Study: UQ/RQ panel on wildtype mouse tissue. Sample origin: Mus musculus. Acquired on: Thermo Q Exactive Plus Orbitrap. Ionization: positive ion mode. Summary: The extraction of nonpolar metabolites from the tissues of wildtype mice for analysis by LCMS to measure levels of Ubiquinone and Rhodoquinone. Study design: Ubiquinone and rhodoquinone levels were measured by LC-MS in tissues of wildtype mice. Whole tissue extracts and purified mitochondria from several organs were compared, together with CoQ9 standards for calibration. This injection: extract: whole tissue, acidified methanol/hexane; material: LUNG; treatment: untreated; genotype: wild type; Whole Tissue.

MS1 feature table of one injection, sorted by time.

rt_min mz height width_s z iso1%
1.98 704.546 2.7e4 2 - -
1.98 856.517 1.9e4 16 - -
2.00 797.571 1.6e4 10 - -
2.01 838.545 1.6e4 2 - -
2.01 772.537 1.5e4 3 - -
2.02 704.546 3.2e4 3 - -
2.02 732.621 1.7e4 3 - -
2.03 747.577 1.6e4 1 - -
2.03 835.601 1.8e4 2 - -
2.03 635.543 2.5e4 52 - -
2.03 804.571 1.8e4 16 - -
2.04 800.552 1.9e4 18 - -
2.04 840.560 1.6e4 15 - -
2.04 910.553 2.0e4 28 - -
2.05 810.603 2.2e4 1 - -
2.06 813.520 1.6e4 2 - -
2.07 741.529 2.0e4 41 - -
2.07 835.601 1.9e4 4 - -
2.07 772.538 1.5e4 1 - -
2.07 810.618 2.3e4 4 - -
2.08 701.531 1.9e4 26 - -
2.08 804.577 1.4e4 2 - -
2.08 747.576 1.5e4 3 - -
2.09 838.545 1.6e4 4 - -
2.09 732.620 1.7e4 2 - -
2.10 832.493 1.9e4 4 - -
2.14 708.504 2.3e4 46 - -
2.14 813.529 1.7e4 5 - -
2.14 797.574 1.6e4 9 - -
2.14 732.619 1.5e4 4 - -
2.14 636.546 1.5e4 14 - -
2.15 810.593 1.8e4 1 - -
2.15 835.625 1.8e4 2 - -
2.16 838.541 1.4e4 3 - -
2.16 832.502 2.0e4 13 - -
2.17 758.225 2.0e4 156 - -
2.17 835.601 1.9e4 18 - -
2.17 653.548 3.2e4 95 - -
2.17 747.574 1.5e4 1 - -
2.18 840.559 1.5e4 2 - -
2.18 772.552 1.5e4 4 - -
2.20 806.565 1.7e4 1 - -
2.20 678.489 1.6e4 18 - -
2.22 797.580 1.5e4 1 - -
2.22 810.598 1.9e4 1 - -
2.22 677.529 1.7e4 71 - -
2.23 838.532 1.7e4 6 1 47
2.23 762.613 2.1e4 2 - -
2.23 816.549 3.2e4 117 - -
2.25 856.511 1.7e4 4 - -
2.25 810.619 2.2e4 10 - -
2.26 732.602 1.6e4 2 - -
2.26 804.570 1.7e4 6 - -
2.27 813.532 1.6e4 7 - -
2.28 731.617 3.8e4 84 - -
2.29 910.552 1.9e4 87 - -
2.29 797.571 1.5e4 6 - -
2.31 762.592 1.7e4 3 1 54
2.31 820.589 1.5e4 1 - -
2.31 906.609 2.7e4 142 - -
2.31 803.583 2.3e4 31 - -
2.32 782.580 1.9e4 4 1 37
2.32 654.554 1.6e4 47 - -
2.32 856.514 1.5e4 3 - -
2.32 812.530 2.6e4 2 - -
2.32 601.519 1.5e4 5 - -
2.33 832.498 1.9e4 3 - -
2.33 820.606 1.6e4 1 - -
2.33 705.563 1.6e4 2 - -
2.35 747.574 1.9e4 22 - -
2.36 732.603 1.8e4 3 - -
2.37 840.559 1.5e4 11 - -
2.38 812.508 2.9e4 2 - -
2.38 762.594 1.9e4 2 - -
2.38 856.520 1.8e4 9 - -
2.39 765.560 2.5e4 12 - -
2.39 812.531 2.4e4 1 - -
2.39 852.502 1.5e4 19 - -
2.40 762.613 2.1e4 10 - -
2.40 732.621 1.7e4 1 - -
2.41 782.580 2.0e4 3 - -
2.41 804.572 1.9e4 12 - -
2.42 832.502 2.0e4 5 - -
2.44 732.604 1.6e4 6 - -
2.44 820.606 1.5e4 1 - -
2.45 813.532 1.7e4 4 - -
2.46 840.557 1.4e4 9 - -
2.47 782.577 1.7e4 3 - -
2.47 838.541 1.5e4 2 1 40
2.47 835.601 2.0e4 14 - -
2.47 812.532 2.7e4 5 - -
2.48 808.510 1.6e4 2 - -
2.49 813.532 1.6e4 1 - -
2.51 810.618 1.9e4 1 - -
2.52 803.582 2.0e4 32 - -
2.52 832.512 1.6e4 3 - -
2.55 762.594 1.7e4 2 - -
2.55 762.612 2.0e4 5 - -
2.56 606.467 2.5e4 10 2 90
2.56 740.528 2.6e4 40 - -
2.56 807.586 1.7e4 6 - -
2.57 810.597 1.9e4 3 - -
2.57 797.572 1.5e4 27 - -
2.58 812.531 2.5e4 5 - -
2.58 747.574 2.0e4 6 - -
2.58 732.602 1.6e4 1 - -
2.58 812.501 2.7e4 2 - -
2.59 781.572 1.8e4 17 - -
2.59 820.600 1.7e4 5 - -
2.60 814.520 2.8e4 36 - -
2.61 836.545 3.2e4 1 - -
2.62 840.558 1.6e4 15 - -
2.63 756.568 1.6e4 24 - -
2.63 813.535 1.6e4 24 - -
2.64 835.623 1.8e4 1 - -
2.64 810.619 1.9e4 3 - -
2.64 782.579 2.2e4 16 - -
2.64 762.613 2.2e4 21 - -
2.65 820.600 1.7e4 3 - -
2.66 808.514 1.8e4 2 - -
2.67 732.602 1.8e4 8 - -
2.67 860.522 1.6e4 42 - -
2.68 812.530 2.7e4 4 - -
2.68 832.510 1.8e4 2 1 60
2.69 747.577 1.5e4 1 - -
2.71 838.546 1.8e4 8 - -
2.71 808.514 1.7e4 1 - -
2.71 820.602 1.9e4 3 - -
2.72 804.573 1.7e4 11 - -
2.73 810.599 1.8e4 1 - -
2.74 732.619 2.1e4 3 - -
2.74 832.498 1.9e4 13 - -
2.75 810.621 1.9e4 3 - -
2.75 812.534 2.7e4 6 - -
2.75 705.546 1.8e4 2 - -
2.76 810.598 2.0e4 2 - -
2.77 705.554 1.8e4 1 - -
2.79 820.588 1.8e4 2 - -
2.79 747.565 1.6e4 19 - -
2.80 835.622 1.8e4 3 - -
2.80 838.529 1.6e4 4 - -
2.81 820.599 2.0e4 1 - -
2.82 810.596 2.0e4 2 - -
2.83 820.602 1.8e4 2 - -
2.83 832.514 1.6e4 2 - -
2.84 705.551 1.8e4 3 - -
2.84 810.621 1.9e4 1 - -
2.85 804.575 1.5e4 8 - -
2.85 732.558 1.5e4 3 - -
2.85 635.476 1.8e4 6 - -
2.86 705.545 1.8e4 1 - -
2.86 838.544 1.7e4 14 - -
2.88 705.556 1.7e4 1 - -
2.88 835.601 1.8e4 24 - -
2.89 705.547 2.1e4 2 - -
2.89 812.533 2.5e4 24 - -
2.90 832.513 1.6e4 3 - -
2.90 820.603 1.8e4 5 - -
2.91 804.577 1.5e4 4 - -
2.94 835.623 1.8e4 2 - -
2.96 810.599 2.1e4 17 - -
2.96 832.497 1.5e4 2 - -
2.97 732.558 1.6e4 2 - -
2.97 832.511 1.5e4 2 - -
2.97 856.518 1.6e4 64 1 57
2.97 708.504 2.0e4 49 - -
2.99 808.493 2.0e4 11 - -
3.03 832.500 1.5e4 7 - -
3.04 731.600 3.1e4 41 - -
3.05 740.523 1.8e4 4 - -
3.06 705.560 2.0e4 6 - -
3.08 838.535 1.6e4 7 - -
3.18 732.558 1.7e4 4 - -
3.24 705.549 2.1e4 6 - -
3.24 832.514 1.5e4 3 - -
3.25 808.512 1.5e4 18 - -
3.31 814.517 1.7e4 6 - -
3.32 767.544 2.2e4 33 - -
3.32 804.577 1.8e4 20 1 57
3.33 732.559 1.9e4 5 - -
3.34 808.496 1.7e4 7 - -
3.36 814.528 1.8e4 8 - -
3.37 810.528 1.8e4 5 - -
3.39 732.540 1.8e4 12 - -
3.41 810.623 1.8e4 6 - -
3.46 860.529 1.5e4 36 1 50
3.47 808.492 1.8e4 6 - -
3.48 814.524 1.7e4 16 - -
3.49 758.570 1.9e4 48 - -
3.51 693.529 2.2e4 16 - -
3.58 832.499 1.6e4 4 1 59
3.69 808.495 1.8e4 16 - -
3.74 731.619 2.6e4 4 - -
3.74 810.529 1.7e4 16 - -
3.86 809.496 1.5e4 7 - -
3.90 630.555 2.3e4 18 1 52
3.91 811.624 2.4e4 5 - -
3.91 625.519 2.4e4 20 - -
3.91 845.685 1.5e4 7 - -
3.92 762.604 3.4e4 10 - -
